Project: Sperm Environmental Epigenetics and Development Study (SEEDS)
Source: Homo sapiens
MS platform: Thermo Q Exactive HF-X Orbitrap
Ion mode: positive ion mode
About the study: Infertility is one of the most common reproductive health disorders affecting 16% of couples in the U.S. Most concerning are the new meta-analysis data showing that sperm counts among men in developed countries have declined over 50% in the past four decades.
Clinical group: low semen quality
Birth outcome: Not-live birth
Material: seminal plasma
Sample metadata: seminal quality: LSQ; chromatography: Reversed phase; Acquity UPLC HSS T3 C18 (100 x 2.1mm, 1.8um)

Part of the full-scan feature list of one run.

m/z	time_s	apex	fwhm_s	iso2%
134.9965	399	9.3e6	16	-
166.9850	399	8.9e6	74	-
636.6542	399	2.5e6	6	-
488.2757	399	2.0e6	16	-
604.5524	399	1.6e6	6	-
600.3009	399	1.5e6	13	-
425.1919	399	1.4e6	14	-
335.1783	399	1.3e6	5	-
683.3512	401	2.4e7	6	-
298.1704	401	1.2e6	8	-
724.3666	401	1.1e6	6	-
736.6252	401	1.0e6	8	-
736.3736	401	9.4e5	6	-
589.5016	401	8.3e5	8	-
311.1964	402	7.7e6	5	-
481.7740	402	3.6e6	6	-
481.5231	402	3.0e6	6	-
240.1594	402	1.9e6	9	-
122.9750	402	1.1e6	11	-
653.3507	402	6.4e5	17	-
486.0257	404	8.7e6	5	-
486.2764	404	8.3e6	5	-
612.5856	404	7.0e6	8	-
612.3351	404	6.1e6	8	-
215.1254	404	4.2e6	6	-
275.1621	404	3.6e6	6	-
284.1674	404	2.1e6	6	-
640.0568	404	2.0e6	9	-
639.8058	404	1.7e6	5	-
289.1651	404	1.7e6	11	-
600.8037	404	1.1e6	14	-
605.3056	404	9.9e5	22	-
526.2643	405	1.4e7	5	-
482.2764	405	4.1e6	8	-
120.0809	407	2.2e7	6	-
777.1908	409	1.6e7	5	-
809.2009	409	5.0e6	5	-
674.5016	409	5.0e6	5	-
809.4009	409	4.8e6	5	-
254.1624	409	3.3e6	11	-
